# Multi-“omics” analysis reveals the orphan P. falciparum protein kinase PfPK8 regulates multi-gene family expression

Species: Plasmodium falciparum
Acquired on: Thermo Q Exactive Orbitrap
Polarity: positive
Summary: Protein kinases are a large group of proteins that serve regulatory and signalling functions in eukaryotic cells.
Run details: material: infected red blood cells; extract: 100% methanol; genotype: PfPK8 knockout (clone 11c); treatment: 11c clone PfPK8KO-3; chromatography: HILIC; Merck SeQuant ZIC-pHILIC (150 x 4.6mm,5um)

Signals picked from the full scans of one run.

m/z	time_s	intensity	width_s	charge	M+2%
234.133	286	9.5e5	10	-	-
199.096	286	7.4e5	6	-	-
468.343	286	6.6e5	4	-	-
764.530	286	4.5e5	11	-	-
177.127	286	2.9e5	21	-	-
400.342	286	2.4e5	8	-	-
348.256	287	9.6e5	6	-	-
454.294	287	9.5e5	7	-	-
452.313	287	8.4e5	6	-	-
230.139	287	7.2e5	7	-	-
410.240	287	7.1e5	6	-	-
331.254	287	1.1e6	8	-	-
359.217	287	1.1e6	4	-	-
486.317	287	9.3e5	4	-	-
361.139	287	7.5e5	5	-	-
218.138	287	4.2e5	9	-	-
203.091	287	3.7e5	5	-	-
179.107	287	3.7e5	5	-	-
220.118	287	2.2e5	6	-	-
520.240	288	1.0e6	6	-	-
161.081	288	1.0e6	5	-	-
215.175	288	1.0e6	10	-	-
344.227	288	8.9e5	5	-	-
597.433	288	8.8e5	5	-	-
169.086	288	7.7e5	6	-	-
175.096	288	7.5e5	6	-	-
201.112	288	3.9e5	12	-	-
183.101	288	3.6e5	13	-	-
456.245	289	1.1e6	6	-	-
143.070	289	1.1e6	6	-	-
171.065	289	9.6e5	6	-	-
355.223	289	9.4e5	5	-	-
339.252	289	9.1e5	6	-	-
185.081	289	7.5e5	4	-	-
239.139	289	6.4e5	7	-	-
111.044	289	4.6e5	19	-	-
758.642	289	4.1e5	16	-	-
273.181	289	3.6e5	5	-	-
256.175	289	3.1e5	20	-	-
173.081	289	3.0e5	9	-	-
442.266	290	1.1e6	6	-	-
86.952	290	9.9e5	11	-	-
204.123	290	7.8e5	10	-	-
797.588	290	4.4e5	14	-	-
230.102	290	4.4e5	13	-	-
265.644	290	3.8e5	5	-	-
314.277	291	1.1e6	17	-	-
462.349	291	1.1e6	10	2	-
87.287	291	5.8e5	12	-	-
89.954	291	2.7e5	42	-	-
86.066	292	7.5e5	7	-	-
800.613	292	7.4e5	5	-	-
124.087	292	7.0e5	11	-	-
1205.326	292	6.5e5	8	-	-
239.149	292	5.6e5	14	-	-
300.290	292	3.7e5	23	-	-
198.076	292	3.6e5	16	-	-
734.638	292	3.4e5	26	-	-
333.291	292	3.3e5	7	-	-
397.271	292	3.0e5	5	-	-
119.085	292	2.9e5	21	-	-
811.670	293	8.4e5	60	-	-
190.107	293	7.4e5	6	-	-
280.264	293	6.4e5	5	-	-
392.287	294	9.4e5	32	-	-
229.154	294	6.2e5	9	-	-
633.527	294	5.4e5	11	-	-
735.505	294	3.3e5	12	-	-
613.168	294	3.2e5	7	-	-
100.075	295	9.8e5	42	-	-
752.560	295	6.7e5	7	-	-
764.529	295	5.7e5	10	-	-
184.067	295	4.1e5	20	-	-
87.397	295	3.5e5	12	-	-
193.600	296	2.6e5	28	-	-
214.090	296	2.5e5	7	-	-
587.544	297	9.1e5	9	-	-
584.525	297	7.7e5	38	-	-
434.244	297	6.2e5	4	-	-
203.139	297	3.2e5	18	-	-
85.842	297	1.9e5	9	-	-
658.540	298	9.6e5	16	-	-
86.952	298	9.4e5	8	-	-
1132.304	298	8.1e5	22	-	-
260.169	298	8.0e5	6	-	-
788.458	298	7.9e5	12	-	-
755.541	298	5.7e5	10	-	-
759.644	298	3.7e5	7	-	-
1203.334	298	3.4e5	7	-	-
179.106	298	2.9e5	36	-	-
299.306	298	2.4e5	10	-	-
189.112	298	2.4e5	7	-	-
795.575	299	8.7e5	10	-	-
577.519	299	7.8e5	6	-	-
624.555	299	6.5e5	10	-	-
87.287	299	6.2e5	11	-	-
803.637	299	5.1e5	12	-	-
910.246	299	5.9e5	12	-	-
357.282	299	5.5e5	8	-	-
286.176	299	5.1e5	6	-	-
298.310	299	5.0e5	11	-	-
785.648	299	3.7e5	15	-	-
146.980	299	2.9e5	7	-	-
708.546	300	6.7e5	6	-	-
353.266	300	5.2e5	12	-	-
761.735	301	9.0e5	18	-	-
166.050	301	6.9e5	17	-	-
687.577	301	3.6e5	17	-	-
177.127	301	2.8e5	13	-	-
598.539	302	5.3e5	33	-	-
401.341	302	4.8e5	16	-	-
802.630	303	7.0e5	4	-	-
626.571	304	9.0e5	41	-	-
239.237	304	5.5e5	28	-	-
269.161	304	5.4e5	9	-	-
684.554	304	5.1e5	7	-	-
1206.323	304	4.9e5	13	-	-
729.525	304	4.8e5	9	-	-
687.198	304	4.7e5	9	-	-
257.267	304	4.7e5	22	-	-
615.573	304	4.7e5	34	-	-
788.693	304	3.2e5	10	-	-
195.123	305	9.3e5	48	-	-
245.149	305	7.7e5	21	-	-
171.113	305	7.5e5	34	-	-
664.584	305	5.3e5	27	-	-
816.639	306	2.8e5	9	-	-
760.703	307	9.0e5	9	-	-
812.542	307	3.9e5	21	-	-
146.081	309	9.5e5	17	-	-
797.587	309	6.4e5	19	-	-
130.050	309	5.9e5	13	-	-
650.640	309	2.3e5	7	-	-
835.232	310	5.7e5	7	-	-
89.842	310	5.4e5	14	-	-
214.090	310	4.7e5	11	-	-
496.340	310	4.3e5	10	-	-
760.807	310	3.5e5	7	-	-
250.118	310	2.2e5	21	-	-
86.952	311	6.7e5	19	-	-
213.098	311	6.1e5	7	-	-
350.316	312	4.4e5	21	-	-
633.528	312	2.7e5	4	-	-
756.625	312	2.5e5	7	-	-
524.370	312	2.0e5	7	-	-
85.842	312	1.6e5	16	-	-
349.265	313	1.0e6	21	-	-
578.520	313	5.6e5	7	-	-
738.507	314	7.5e5	7	-	-
161.096	314	2.4e5	43	-	-
239.149	315	2.7e5	11	-	-
223.096	315	2.1e5	8	-	-
144.138	315	2.0e5	10	-	-
907.260	315	8.5e5	38	-	-
688.586	315	6.4e5	23	-	-
755.538	315	3.5e5	12	-	-
642.597	316	8.6e5	7	-	-
87.287	316	5.5e5	9	-	-
279.159	317	6.3e5	11	-	-
353.266	317	6.3e5	7	-	-
739.510	317	2.7e5	18	-	-
357.282	317	2.6e5	8	-	-
177.127	318	4.8e5	7	-	-
101.071	318	4.6e5	10	-	-
984.269	318	3.9e5	26	-	-
735.641	318	2.5e5	9	-	-
285.298	318	1.8e5	7	-	-
750.593	319	3.9e5	20	-	-
847.758	319	3.6e5	10	-	-
686.571	320	6.5e5	17	-	-
722.560	320	4.1e5	15	-	-
169.086	320	1.9e5	6	-	-
86.952	321	6.0e5	4	-	-
633.528	321	4.8e5	9	-	-
852.789	321	4.2e5	5	-	-
298.274	321	2.5e5	15	-	-
864.801	321	2.2e5	7	-	-
348.773	322	9.3e5	31	-	-
802.629	322	8.1e5	23	-	-
260.149	322	7.4e5	18	-	-
89.842	322	5.6e5	8	-	-
879.816	322	4.6e5	9	-	-
480.344	322	2.3e5	18	-	-
897.772	323	8.6e5	15	-	-
787.665	323	7.0e5	10	-	-
86.066	323	6.6e5	7	-	-
397.271	323	6.5e5	7	-	-
648.627	323	6.1e5	6	-	-
369.241	323	6.0e5	6	-	-
349.766	323	5.4e5	6	-	-
708.544	323	5.4e5	7	-	-
609.527	323	5.1e5	7	-	-
603.534	323	4.6e5	9	-	-
524.371	323	2.9e5	7	-	-
280.263	323	2.5e5	47	-	-
333.290	323	2.3e5	12	-	-
910.244	323	2.3e5	8	-	-
1059.282	325	4.9e5	7	-	-
817.708	325	2.8e5	9	-	-
761.440	326	7.4e5	7	-	-
764.529	326	5.3e5	19	-	-
733.617	326	3.1e5	19	-	-
228.195	326	2.5e5	38	-	-
193.600	326	2.3e5	52	-	-
612.180	326	2.2e5	8	-	-
803.635	327	5.2e5	10	-	-
920.768	327	4.8e5	14	-	-
734.638	327	2.8e5	15	-	-
250.118	328	2.1e5	9	-	-
384.187	329	6.7e5	31	-	-
86.952	329	5.9e5	11	-	-
739.510	329	4.6e5	12	-	-
189.123	329	2.7e5	33	-	-
701.558	329	1.7e5	9	-	-
767.542	330	1.0e6	26	-	-
357.282	330	3.7e5	19	-	-
197.152	330	1.9e5	68	-	-
761.734	330	7.0e5	35	-	-
104.070	330	4.2e5	5	-	-
750.593	330	2.5e5	6	-	-
793.561	330	2.5e5	29	-	-
816.639	332	4.3e5	15	-	-
344.201	332	4.1e5	26	-	-
839.629	332	3.8e5	7	-	-
250.188	332	1.9e5	9	-	-
605.549	333	5.3e5	9	-	-
90.290	333	1.5e5	9	-	-
823.759	333	4.7e5	9	-	-
90.409	333	1.4e5	13	-	-
752.557	334	6.9e5	14	-	-
267.268	334	2.3e5	17	-	-
798.534	334	2.2e5	6	-	-
820.737	335	2.1e5	9	-	-
257.267	336	2.1e5	13	-	-
239.236	336	1.8e5	9	-	-
86.066	337	5.4e5	19	-	-
984.265	337	4.3e5	9	-	-
343.161	337	4.1e5	11	-	-
87.287	337	3.9e5	10	-	-
606.555	337	2.9e5	7	-	-
852.791	337	2.1e5	8	-	-
298.274	337	1.8e5	17	-	-
761.440	338	6.9e5	9	-	-
705.525	338	3.3e5	8	-	-
950.815	338	1.8e5	9	-	-
787.526	338	1.6e5	8	-	-
692.521	339	6.2e5	14	-	-
223.063	339	2.1e5	10	-	-
86.952	340	4.6e5	6	-	-
627.576	340	3.1e5	24	-	-
1206.319	341	5.6e5	7	-	-
401.341	341	3.4e5	22	-	-
381.298	341	2.9e5	24	-	-
184.067	341	2.7e5	36	-	-
836.771	341	2.0e5	8	-	-
116.070	341	2.0e5	9	-	-
177.091	341	1.8e5	11	-	-
130.966	341	1.6e5	10	-	-
760.702	342	8.7e5	9	-	-
921.772	342	2.3e5	9	-	-
300.290	342	2.1e5	15	-	-
788.769	343	5.5e5	42	-	-
369.240	343	4.3e5	7	-	-
1133.303	343	2.0e5	10	-	-
342.309	344	6.6e5	6	-	-
1202.334	344	5.1e5	20	-	-
87.847	344	3.2e5	7	-	-
735.641	344	2.1e5	14	-	-
578.521	344	2.0e5	10	-	-
1128.316	345	8.5e5	28	-	-
279.159	345	5.4e5	10	-	-
219.134	345	4.9e5	5	-	-
1058.287	345	4.6e5	14	-	-
89.842	345	4.5e5	7	-	-
87.287	345	4.3e5	8	-	-
760.225	345	2.9e5	16	-	-
822.601	345	2.5e5	8	-	-
609.527	345	2.3e5	18	-	-
810.522	345	2.1e5	18	-	-
124.039	345	1.8e5	21	-	-
215.139	346	8.1e5	25	-	-
812.542	346	4.0e5	24	-	-
815.631	346	3.3e5	13	-	-
734.638	346	2.5e5	24	-	-
801.617	346	2.1e5	10	-	-
659.543	346	1.9e5	8	-	-
169.086	347	4.1e5	7	-	-
650.643	347	3.9e5	7	-	-
101.071	347	2.3e5	11	-	-
755.541	347	2.0e5	20	-	-
615.405	347	2.0e5	11	-	-
765.609	348	6.1e5	7	-	-
684.555	348	3.4e5	21	-	-
239.237	348	1.9e5	11	-	-
285.298	348	1.8e5	6	-	-
738.506	349	6.8e5	8	-	-
605.550	349	5.5e5	13	-	-
87.176	350	7.0e5	16	-	-
664.585	350	3.8e5	21	-	-
705.524	350	3.7e5	15	-	-
86.178	350	1.9e5	39	-	-
190.107	350	1.7e5	19	-	-
839.631	351	3.3e5	8	-	-
87.847	351	2.3e5	13	-	-
171.101	351	1.6e5	10	-	-
186.850	351	1.4e5	8	-	-
816.640	352	3.2e5	37	-	-
267.268	353	1.5e5	14	-	-
886.784	354	3.7e5	13	-	-
1205.327	355	7.0e5	39	-	-
86.066	356	5.5e5	15	-	-
792.635	357	7.2e5	21	-	-
440.250	357	5.6e5	10	-	-
890.815	357	1.9e5	12	-	-
213.098	358	4.0e5	7	-	-
759.644	358	2.3e5	9	-	-
921.771	358	1.7e5	6	-	-
246.134	358	1.6e5	7	-	-
132.065	358	1.4e5	12	-	-
909.254	359	3.7e5	14	-	-
334.186	359	1.7e5	13	-	-
302.150	360	3.8e5	21	-	-
615.404	361	2.9e5	7	-	-
822.601	362	3.3e5	6	-	-
274.274	362	3.1e5	23	-	-
842.717	362	1.9e5	9	-	-
156.138	362	1.2e5	6	-	-
195.123	363	6.2e5	24	-	-
1058.287	363	4.0e5	12	-	-
104.070	363	3.4e5	5	-	-
753.563	363	3.3e5	16	-	-
89.842	363	2.7e5	15	-	-
101.071	363	1.6e5	12	-	-
760.699	364	1.1e6	11	-	-
836.767	364	4.9e5	7	-	-
650.642	364	3.4e5	8	-	-
803.635	364	1.9e5	28	-	-
378.212	364	1.6e5	9	-	-
300.290	364	1.5e5	5	-	-
250.118	365	3.5e5	6	-	-
793.554	365	1.8e5	17	-	-
798.535	365	1.7e5	13	-	-
663.574	365	3.1e5	20	-	-
785.654	365	2.7e5	8	-	-
1054.297	367	7.9e5	65	-	-
151.096	367	7.6e5	16	-	-
1203.332	367	7.2e5	10	-	-
87.176	367	6.1e5	7	-	-
179.106	367	5.6e5	11	-	-
223.096	367	4.9e5	15	-	-
731.603	367	4.7e5	5	-	-
860.769	367	4.6e5	7	-	-
687.575	367	3.8e5	11	-	-
340.259	367	3.4e5	9	-	-
97.422	367	1.7e5	34	-	-
750.592	367	4.2e5	11	-	-
280.264	367	2.6e5	6	-	-
627.576	367	1.6e5	32	-	-
739.510	368	2.8e5	9	-	-
188.128	369	1.5e5	9	-	-
171.149	370	5.2e5	21	-	-
123.055	370	1.1e5	8	-	-
87.735	371	1.1e6	16	-	-
837.772	371	3.6e5	9	-	-
86.066	371	3.6e5	9	-	-
678.507	371	1.4e5	9	-	-
761.442	372	4.2e5	15	-	-
87.176	372	4.2e5	11	-	-
246.134	372	1.2e5	8	-	-
288.289	372	1.1e5	8	-	-
765.607	373	3.4e5	7	-	-
684.204	373	2.8e5	9	-	-
606.555	373	2.6e5	7	-	-
664.584	374	3.8e5	7	-	-
87.847	374	3.0e5	13	-	-
177.091	374	2.8e5	15	-	-
99.864	374	1.1e5	25	-	-
87.400	375	9.1e5	10	-	-
909.258	375	3.1e5	11	-	-
96.974	375	1.3e5	39	-	-
868.738	376	4.1e5	50	-	-
708.544	376	2.7e5	12	-	-
1133.305	376	2.6e5	3	-	-
739.511	376	2.6e5	11	-	-
383.331	376	1.1e5	8	-	-
90.409	377	2.2e5	35	-	-
947.788	377	1.9e5	7	-	-
871.757	378	7.5e5	83	-	-
215.128	379	1.1e5	9	-	-
418.201	380	4.4e5	20	-	-
823.757	380	4.3e5	50	-	-
984.274	380	2.6e5	12	-	-
453.344	380	2.6e5	5	-	-
813.550	380	1.7e5	15	1	-
123.080	380	1.1e5	10	-	-
86.066	381	3.6e5	10	-	-
262.164	381	2.5e5	7	-	-
624.555	381	2.4e5	18	-	-
862.784	382	7.1e5	93	-	-
603.536	382	3.9e5	14	-	-
